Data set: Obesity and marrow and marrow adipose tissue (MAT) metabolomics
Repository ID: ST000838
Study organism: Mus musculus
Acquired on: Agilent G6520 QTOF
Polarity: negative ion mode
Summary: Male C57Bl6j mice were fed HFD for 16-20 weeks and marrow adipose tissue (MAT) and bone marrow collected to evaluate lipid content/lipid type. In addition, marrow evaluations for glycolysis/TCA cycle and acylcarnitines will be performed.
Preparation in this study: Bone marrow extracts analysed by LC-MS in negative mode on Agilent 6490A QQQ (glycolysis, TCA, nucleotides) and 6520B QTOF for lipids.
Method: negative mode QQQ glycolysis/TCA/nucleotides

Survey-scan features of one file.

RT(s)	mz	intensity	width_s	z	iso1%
117	273.135	1.7e3	13	-	-
117	225.116	1.7e3	15	-	-
117	129.056	1.6e3	15	-	-
117	658.313	1.5e3	6	-	-
117	297.131	1.5e3	13	-	-
117	275.148	1.4e3	13	-	-
117	195.106	1.4e3	13	-	-
117	137.060	1.3e3	13	-	-
117	343.182	1.3e3	5	-	-
117	578.278	1.1e3	10	-	-
117	199.097	1.1e3	11	-	-
117	594.283	1.1e3	18	-	-
117	90.987	1.0e3	9	-	-
117	321.149	9.7e2	13	-	-
117	186.975	9.4e2	16	-	-
118	535.243	2.0e3	6	-	-
118	185.085	2.0e3	13	-	-
118	331.163	1.6e3	10	-	-
118	57.035	1.5e3	14	-	-
118	393.186	1.4e3	11	-	-
118	76.971	1.2e3	14	-	-
118	153.092	1.2e3	15	-	-
118	504.245	1.2e3	5	-	-
118	640.319	1.1e3	4	-	-
118	176.047	1.1e3	12	-	-
119	123.013	2.2e3	13	-	-
119	414.120	1.2e3	8	-	-
119	281.134	1.1e3	9	-	-
119	570.256	8.8e2	6	-	-
120	109.065	9.0e2	11	-	-
120	227.201	9.0e2	5	-	-
121	457.189	2.3e3	4	-	-
122	371.154	1.6e3	6	-	-
122	562.256	9.3e2	13	-	-
123	281.250	9.3e2	11	-	-
125	390.022	8.7e2	9	-	-
126	312.911	2.5e3	11	-	-
126	268.803	2.0e3	10	-	-
126	497.218	1.8e3	7	-	-
126	113.025	1.5e3	22	-	-
126	574.246	1.3e3	8	-	-
126	152.884	1.3e3	13	-	-
126	276.934	1.2e3	10	-	-
126	560.255	1.2e3	12	-	-
126	281.087	1.1e3	6	-	-
127	529.238	2.1e3	7	-	-
127	689.316	2.1e3	6	-	-
127	439.177	2.0e3	8	-	-
127	399.153	1.9e3	7	-	-
127	312.050	1.9e3	13	-	-
127	132.901	1.9e3	12	-	-
127	198.956	1.7e3	12	-	-
127	583.290	1.5e3	11	-	-
127	92.929	1.5e3	9	-	-
127	257.927	1.4e3	12	-	-
127	143.037	1.3e3	11	-	-
127	578.257	1.1e3	10	-	-
127	484.231	9.3e2	13	-	-
127	590.248	8.0e2	5	-	-
128	389.148	1.8e3	7	-	-
128	369.142	1.7e3	11	-	-
128	131.035	1.5e3	11	-	-
128	707.320	1.5e3	5	1	54
128	423.175	1.4e3	9	-	-
128	303.098	1.3e3	6	-	-
128	304.089	1.3e3	9	-	-
128	341.123	1.2e3	9	-	-
128	150.887	1.1e3	8	-	-
128	114.935	1.1e3	8	-	-
128	365.142	1.1e3	7	-	-
128	270.800	1.1e3	9	-	-
128	351.125	9.5e2	13	-	-
128	227.035	8.7e2	6	-	-
128	276.056	8.3e2	7	-	-
129	301.108	2.4e3	10	-	-
129	471.208	2.2e3	6	-	-
129	327.117	1.9e3	8	-	-
129	194.907	1.9e3	13	-	-
129	388.140	1.9e3	8	-	-
129	355.138	1.4e3	11	-	-
129	71.015	1.1e3	18	-	-
129	329.924	1.1e3	8	-	-
129	507.226	1.0e3	6	-	-
129	250.044	1.0e3	8	-	-
129	516.228	9.1e2	9	-	-
129	337.111	8.7e2	8	-	-
129	544.258	7.8e2	5	-	-
129	311.915	7.8e2	9	-	-
130	431.182	2.4e3	10	-	-
130	383.146	2.1e3	10	-	-
130	473.197	2.1e3	9	-	-
130	409.099	1.9e3	11	-	-
130	373.143	1.9e3	9	-	-
130	385.148	1.8e3	9	-	-
130	263.057	1.5e3	9	-	-
130	574.249	1.1e3	6	-	-
130	374.143	1.1e3	9	-	-
130	266.806	9.9e2	11	-	-
130	460.197	9.5e2	7	-	-
130	358.157	9.2e2	9	-	-
